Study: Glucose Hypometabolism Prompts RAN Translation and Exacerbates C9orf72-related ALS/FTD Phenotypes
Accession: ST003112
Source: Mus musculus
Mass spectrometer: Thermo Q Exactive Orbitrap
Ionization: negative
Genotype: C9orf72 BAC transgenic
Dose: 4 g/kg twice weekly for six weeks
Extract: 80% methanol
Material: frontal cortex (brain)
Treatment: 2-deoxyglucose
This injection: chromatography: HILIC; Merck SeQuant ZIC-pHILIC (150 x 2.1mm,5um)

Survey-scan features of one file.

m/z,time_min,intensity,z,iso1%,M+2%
232.979,11.81,5.4e4,-,-,-
401.056,11.81,5.2e4,-,-,-
87.020,11.81,4.7e4,-,-,-
122.033,11.81,4.5e4,-,-,-
313.004,11.81,4.3e4,-,-,-
181.014,11.81,3.6e4,-,-,-
119.039,11.81,3.6e4,-,-,-
89.046,11.81,3.3e4,-,-,-
171.077,11.81,3.3e4,-,-,-
127.999,11.81,3.1e4,-,-,-
151.026,11.81,2.9e4,-,-,-
273.073,11.81,2.8e4,-,-,-
152.071,11.81,2.7e4,-,-,-
119.069,11.81,2.6e4,-,-,-
326.961,11.83,2.9e5,-,-,-
478.089,11.83,1.9e5,-,-,-
405.043,11.83,1.4e5,-,-,-
306.989,11.83,1.4e5,-,-,-
282.999,11.83,1.2e5,-,-,-
318.059,11.83,9.8e4,-,-,-
99.045,11.83,9.5e4,-,-,-
362.049,11.83,8.6e4,-,-,-
351.069,11.83,8.3e4,-,-,-
536.095,11.83,7.3e4,-,-,-
270.968,11.83,6.5e4,-,-,-
472.062,11.83,5.9e4,-,-,-
237.124,11.83,4.4e4,-,-,-
229.022,11.83,4.0e4,-,-,-
433.086,11.83,3.8e4,-,-,-
194.906,11.83,3.5e4,-,-,-
247.039,11.83,3.2e4,-,-,-
169.062,11.83,3.0e4,-,-,-
256.991,11.83,2.9e4,-,-,-
298.001,11.83,2.8e4,-,-,-
291.027,11.83,2.6e4,-,-,-
139.040,11.83,2.3e4,-,-,-
168.066,11.83,2.2e4,-,-,-
402.986,11.85,3.0e5,-,-,-
212.962,11.85,1.7e5,-,-,-
421.038,11.85,1.3e5,-,-,-
554.113,11.85,1.3e5,-,-,-
460.992,11.85,1.2e5,-,-,-
445.051,11.85,9.9e4,-,-,-
376.065,11.85,7.7e4,-,-,-
419.023,11.85,6.3e4,-,-,-
384.976,11.85,6.1e4,-,-,-
371.019,11.85,6.0e4,-,-,-
439.049,11.85,5.2e4,-,-,-
387.014,11.85,4.6e4,-,-,-
245.043,11.85,4.0e4,-,-,-
445.019,11.85,3.8e4,-,-,-
409.011,11.85,3.8e4,-,-,-
113.061,11.85,3.4e4,-,-,-
230.973,11.85,3.3e4,-,-,-
256.236,11.85,3.0e4,-,-,-
149.944,11.85,2.8e4,-,-,-
134.025,11.85,2.7e4,-,-,-
192.066,11.85,2.5e4,-,-,-
158.910,11.85,2.4e4,-,-,-
459.031,11.87,3.4e5,1,11,-
211.001,11.87,2.7e5,-,-,-
200.056,11.87,2.4e5,-,-,-
379.028,11.87,8.9e4,-,-,-
350.055,11.87,7.6e4,-,-,-
157.087,11.87,7.6e4,-,-,-
334.007,11.87,7.4e4,-,-,-
303.048,11.87,6.6e4,-,-,-
270.931,11.87,6.5e4,-,-,-
416.044,11.87,5.4e4,-,-,-
139.969,11.87,4.7e4,-,-,-
268.983,11.87,4.5e4,-,-,-
129.092,11.87,3.8e4,-,-,-
138.980,11.87,3.2e4,-,-,-
350.072,11.90,2.3e5,-,-,-
366.067,11.90,1.6e5,-,-,-
253.009,11.90,1.5e5,-,-,-
311.014,11.90,9.8e4,-,-,-
364.052,11.90,5.7e4,-,-,-
94.030,11.90,5.6e4,-,-,-
665.214,11.90,3.5e4,-,-,-
473.046,11.92,2.4e5,-,-,-
384.046,11.92,9.0e4,-,-,-
120.035,11.92,7.0e4,-,-,-
179.014,11.94,1.0e5,-,-,-
388.010,11.94,6.0e4,-,-,-
221.060,11.96,2.1e5,-,-,-
487.061,11.96,1.1e5,-,-,-
157.014,11.96,8.2e4,-,-,-
253.050,11.98,2.8e5,-,-,-
315.060,11.98,6.6e4,-,-,-
368.036,12.00,1.5e5,-,-,-
426.041,12.00,1.2e5,-,-,-
116.007,12.00,8.3e4,-,-,-
387.045,12.02,1.3e5,-,-,-
440.056,12.02,1.3e5,-,-,-
71.014,12.04,3.1e5,-,-,-
196.023,12.04,1.9e5,-,-,-
272.009,12.04,1.3e5,-,-,-
157.050,12.04,1.2e5,-,-,-
273.966,12.04,1.1e5,-,-,-
272.017,12.04,6.1e4,-,-,-
498.077,12.06,2.7e5,-,-,-
178.043,12.06,1.6e5,-,-,-
117.056,12.06,6.6e4,-,-,-
70.030,12.07,1.5e5,-,-,-
174.353,12.07,1.4e5,-,-,-
72.009,12.07,3.0e4,-,-,-
115.023,12.09,2.5e5,-,-,-
427.066,12.09,1.1e5,-,-,-
144.030,12.09,9.0e4,-,-,-
157.015,12.09,5.2e4,-,-,-
372.074,12.11,2.1e5,-,-,-
233.154,12.11,1.3e5,-,-,-
221.025,12.11,1.3e5,-,-,-
96.993,12.11,1.2e5,-,-,-
568.102,12.11,9.2e4,-,-,-
141.030,12.13,8.8e4,-,-,-
623.051,12.17,7.9e4,-,-,-
158.046,12.17,7.3e4,-,-,-
232.979,12.17,7.3e4,-,-,-
189.004,12.17,6.2e4,-,-,-
154.014,12.20,2.9e5,-,-,-
91.028,12.20,7.2e4,-,-,-
152.035,12.20,6.8e4,-,-,-
642.083,12.20,5.0e4,-,-,-
94.990,12.22,6.9e4,-,-,-
164.071,12.22,6.4e4,-,-,-
803.103,12.22,5.2e4,-,-,-
261.038,12.22,5.2e4,-,-,-
164.035,12.22,4.8e4,-,-,-
308.072,12.22,4.5e4,-,-,-
135.050,12.22,4.4e4,-,-,-
336.061,12.22,3.8e4,-,-,-
239.034,12.24,2.2e5,-,-,-
613.140,12.24,1.6e5,-,-,-
140.035,12.24,1.1e5,-,-,-
303.048,12.24,8.6e4,-,-,-
200.056,12.24,8.1e4,-,-,-
228.028,12.24,5.2e4,-,-,-
132.982,12.24,4.9e4,-,-,-
87.045,12.24,4.0e4,-,-,-
393.053,12.24,3.8e4,-,-,-
141.055,12.24,3.6e4,-,-,-
258.038,12.26,6.5e4,-,-,-
173.986,12.26,5.6e4,-,-,-
110.036,12.26,4.6e4,-,-,-
467.034,12.26,4.2e4,-,-,-
261.072,12.26,3.7e4,-,-,-
143.046,12.26,3.3e4,-,-,-
366.020,12.26,3.3e4,-,-,-
133.033,12.26,3.2e4,-,-,-
338.988,12.28,1.3e5,-,-,-
618.084,12.28,7.7e4,-,-,-
156.066,12.28,7.3e4,-,-,-
89.021,12.28,5.0e4,-,-,-
116.934,12.28,4.8e4,-,-,-
173.082,12.28,4.7e4,-,-,-
362.049,12.28,3.5e4,-,-,-
448.003,12.28,3.4e4,-,-,-
100.985,12.28,2.8e4,-,-,-
159.103,12.28,2.6e4,-,-,-
366.067,12.30,1.9e5,1,15,-
192.023,12.30,1.0e5,-,-,-
246.967,12.30,9.9e4,-,-,-
187.025,12.30,5.4e4,-,-,-
260.088,12.30,4.9e4,-,-,-
250.144,12.30,4.0e4,-,-,-
126.056,12.30,4.0e4,-,-,-
278.025,12.30,4.0e4,-,-,-
100.040,12.30,3.8e4,-,-,-
390.981,12.30,3.4e4,-,-,-
203.104,12.30,3.2e4,-,-,-
137.003,12.30,3.1e4,-,-,-
239.140,12.30,2.6e4,-,-,-
302.533,12.32,3.4e5,2,25,-
135.971,12.32,1.8e5,-,-,-
384.078,12.32,1.1e5,-,-,-
628.055,12.32,7.0e4,-,-,-
159.030,12.32,7.0e4,-,-,-
361.017,12.32,6.7e4,-,-,-
522.087,12.32,6.4e4,-,-,-
185.057,12.32,3.4e4,-,-,-
160.061,12.32,3.3e4,-,-,-
228.957,12.32,3.2e4,-,-,-
154.062,12.32,3.2e4,-,-,-
369.021,12.32,2.9e4,-,-,-
152.046,12.32,2.3e4,-,-,-
231.027,12.34,8.7e4,-,-,-
165.019,12.34,8.0e4,-,-,-
174.992,12.34,6.6e4,-,-,-
151.051,12.34,6.2e4,-,-,-
170.046,12.34,4.7e4,-,-,-
242.079,12.34,3.5e4,-,-,-
157.006,12.34,3.4e4,-,-,-
186.040,12.34,3.0e4,-,-,-
158.909,12.34,2.5e4,-,-,-
125.047,12.34,2.5e4,-,-,-
92.975,12.34,2.2e4,-,-,-
331.984,12.36,1.8e5,-,-,-
399.009,12.36,9.8e4,-,-,-
173.977,12.36,9.0e4,-,-,-
147.946,12.36,5.3e4,-,-,-
247.039,12.36,4.8e4,-,-,-
293.999,12.36,4.7e4,-,-,-
377.012,12.36,4.0e4,-,-,-
129.031,12.36,2.9e4,-,-,-
123.902,12.38,1.9e5,-,-,-
704.050,12.38,5.1e4,-,-,-
459.030,12.38,4.8e4,-,-,-
341.004,12.38,4.5e4,-,-,-
203.067,12.38,3.5e4,-,-,-
89.046,12.38,3.1e4,-,-,-
113.061,12.38,2.8e4,-,-,-
192.033,12.38,2.8e4,-,-,-
291.027,12.38,2.6e4,-,-,-
96.987,12.38,2.6e4,-,-,-
153.055,12.38,2.0e4,-,-,-
266.967,12.40,3.4e5,-,-,-
402.994,12.40,2.2e5,-,-,-
364.944,12.40,9.3e4,-,-,-
202.035,12.40,8.3e4,-,-,-
125.900,12.40,7.2e4,-,-,-
150.020,12.40,3.9e4,-,-,-
205.071,12.40,3.5e4,-,-,-
168.067,12.40,2.6e4,-,-,-
149.945,12.40,2.5e4,-,-,-
307.007,12.42,2.4e5,-,-,-
369.994,12.42,2.1e5,-,-,-
237.988,12.42,1.4e5,-,-,-
253.050,12.42,9.3e4,-,-,-
523.998,12.42,7.7e4,-,-,-
268.983,12.42,7.3e4,-,-,-
159.066,12.42,5.4e4,-,-,-
153.019,12.42,4.7e4,-,-,-
199.170,12.42,4.4e4,-,-,-
296.982,12.42,3.0e4,-,-,-
257.175,12.42,3.0e4,-,-,-
204.999,12.42,2.8e4,-,-,-
224.023,12.44,2.8e5,-,-,-
194.875,12.44,2.0e5,-,-,-
176.927,12.44,1.4e5,-,-,-
176.873,12.44,6.8e4,-,-,-
232.902,12.44,6.3e4,-,-,-
193.035,12.44,6.1e4,-,-,-
138.980,12.44,6.0e4,-,-,-
448.911,12.44,5.9e4,-,-,-
254.034,12.44,5.8e4,-,-,-
286.981,12.44,5.7e4,-,-,-
115.076,12.44,5.6e4,-,-,-
542.993,12.44,5.5e4,-,-,-
154.087,12.44,4.8e4,-,-,-
116.983,12.44,4.5e4,-,-,-
292.791,12.44,4.1e4,-,-,-
386.973,12.44,3.8e4,-,-,-
273.001,12.44,3.8e4,-,-,-
176.028,12.44,3.2e4,-,-,-
80.963,12.44,2.8e4,-,-,-
158.925,12.46,1.9e5,-,-,-
198.917,12.46,1.6e5,-,-,-
242.047,12.46,1.6e5,2,18,-
404.052,12.46,1.2e5,-,-,-
97.974,12.46,9.0e4,-,-,-
308.057,12.46,8.3e4,-,-,-
684.830,12.46,8.1e4,-,-,-
652.755,12.46,6.2e4,-,-,-
322.000,12.46,5.5e4,-,-,-
316.868,12.46,4.6e4,-,-,-
219.062,12.46,4.5e4,-,-,-
155.035,12.46,4.0e4,-,-,-
782.806,12.46,3.7e4,-,-,-
194.574,12.46,3.6e4,-,-,-
139.051,12.46,3.4e4,-,-,-
643.116,12.46,3.4e4,-,-,-
428.856,12.46,3.3e4,-,-,-
172.061,12.46,2.9e4,-,-,-
485.101,12.48,2.9e5,1,17,5
424.965,12.48,2.4e5,-,-,-
173.009,12.48,2.0e5,-,-,-
586.853,12.48,1.7e5,-,-,-
117.014,12.48,1.4e5,-,-,-
140.976,12.48,1.2e5,-,-,-
392.904,12.48,5.6e4,-,-,-
397.889,12.48,4.9e4,-,-,-
334.974,12.48,4.7e4,-,-,-
330.879,12.48,4.3e4,-,-,-
73.232,12.48,4.3e4,-,-,-
83.025,12.48,4.1e4,-,-,-
252.018,12.51,3.4e5,1,10,-
398.885,12.51,1.8e5,-,-,-
134.943,12.51,1.6e5,-,-,-
117.052,12.51,1.3e5,-,-,-
285.049,12.51,8.1e4,-,-,-
254.958,12.51,6.5e4,-,-,-
175.946,12.51,6.1e4,-,-,-
202.072,12.51,5.5e4,-,-,-
270.986,12.51,5.4e4,-,-,-
383.026,12.51,5.4e4,-,-,-
522.942,12.51,3.9e4,-,-,-
142.998,12.51,3.8e4,-,-,-
173.056,12.51,3.7e4,-,-,-
119.039,12.51,3.6e4,-,-,-
157.062,12.51,3.3e4,-,-,-
117.010,12.51,3.2e4,-,-,-
212.075,12.51,3.0e4,-,-,-
420.021,12.53,1.9e5,-,-,-
261.028,12.53,1.4e5,-,-,-
496.862,12.53,9.6e4,-,-,-
608.836,12.53,7.4e4,-,-,-
187.001,12.53,6.3e4,-,-,-
234.007,12.53,4.9e4,-,-,-
184.061,12.53,4.5e4,-,-,-
262.093,12.53,3.5e4,-,-,-
236.978,12.53,3.3e4,-,-,-
546.887,12.53,3.3e4,-,-,-
167.046,12.53,3.2e4,-,-,-
240.970,12.53,3.0e4,-,-,-
151.061,12.55,7.5e4,-,-,-
96.945,12.57,1.8e5,-,-,-
95.025,12.57,4.7e4,-,-,-
139.980,12.57,2.6e4,-,-,-
96.967,12.59,2.7e5,-,-,-
194.939,12.59,2.2e5,-,-,-
117.015,12.59,1.9e5,-,-,-
96.995,12.59,1.5e5,-,-,-
117.053,12.59,1.5e5,-,-,-
169.062,12.59,3.2e4,-,-,-
342.983,12.59,3.1e4,-,-,-
121.041,12.59,2.9e4,-,-,-
117.038,12.59,2.9e4,-,-,-
238.981,12.59,2.5e4,-,-,-
117.002,12.59,2.4e4,-,-,-
454.976,12.61,1.0e5,-,-,-
302.056,12.61,9.8e4,-,-,-
135.045,12.61,8.9e4,-,-,-
189.051,12.61,7.5e4,-,-,-
157.087,12.61,6.5e4,-,-,-
117.056,12.61,6.2e4,-,-,-
160.061,12.61,3.5e4,-,-,-
178.050,12.61,2.6e4,-,-,-
552.953,12.61,2.4e4,-,-,-
140.046,12.61,2.3e4,-,-,-
112.999,12.63,2.9e5,-,-,-
103.040,12.63,1.6e5,-,-,-
510.859,12.63,1.5e5,-,-,-
117.052,12.63,1.2e5,-,-,-
127.003,12.63,7.8e4,-,-,-
363.037,12.63,7.8e4,-,-,-
171.066,12.63,7.1e4,-,-,-
141.019,12.63,6.9e4,-,-,-
101.061,12.63,5.5e4,-,-,-
166.051,12.63,5.3e4,-,-,-
261.038,12.63,4.9e4,-,-,-
706.812,12.63,4.8e4,-,-,-
119.030,12.63,3.9e4,-,-,-
158.910,12.63,3.4e4,-,-,-
387.092,12.63,3.3e4,-,-,-
139.051,12.63,3.0e4,-,-,-
271.105,12.63,2.2e4,-,-,-
252.992,12.65,1.9e5,-,-,-
289.115,12.65,8.1e4,-,-,-
147.020,12.65,7.7e4,-,-,-
102.028,12.65,5.8e4,-,-,-
147.076,12.65,5.0e4,-,-,-
251.996,12.65,4.7e4,-,-,-
198.959,12.65,3.9e4,-,-,-
280.068,12.65,3.5e4,-,-,-
150.019,12.65,2.8e4,-,-,-
181.050,12.65,2.7e4,-,-,-
194.900,12.65,2.6e4,-,-,-
273.001,12.65,2.5e4,-,-,-
730.758,12.65,2.2e4,-,-,-
219.175,12.65,2.1e4,-,-,-
304.991,12.67,8.9e4,-,-,-
245.012,12.67,8.3e4,-,-,-
287.995,12.67,7.9e4,-,-,-
312.977,12.67,5.5e4,-,-,-
137.940,12.67,4.9e4,-,-,-
96.960,12.67,4.4e4,-,-,-
346.055,12.67,3.6e4,-,-,-
128.040,12.67,2.7e4,-,-,-
112.023,12.67,2.5e4,-,-,-
410.954,12.67,2.0e4,-,-,-
122.025,12.69,2.1e5,-,-,-
190.018,12.69,1.5e5,-,-,-
534.803,12.69,5.5e4,-,-,-
197.895,12.69,5.3e4,-,-,-
314.993,12.69,3.2e4,-,-,-
444.091,12.69,3.1e4,-,-,-
204.999,12.69,2.9e4,-,-,-
138.031,12.69,2.6e4,-,-,-
185.056,12.69,2.5e4,-,-,-
176.035,12.69,2.1e4,-,-,-
152.996,12.72,4.4e4,-,-,-
632.780,12.72,4.0e4,-,-,-
178.884,12.72,2.4e4,-,-,-
135.945,12.74,1.1e5,-,-,-
279.566,12.74,1.1e5,-,-,-
125.900,12.74,8.7e4,-,-,-
458.852,12.74,3.7e4,-,-,-
286.963,12.74,2.9e4,-,-,-
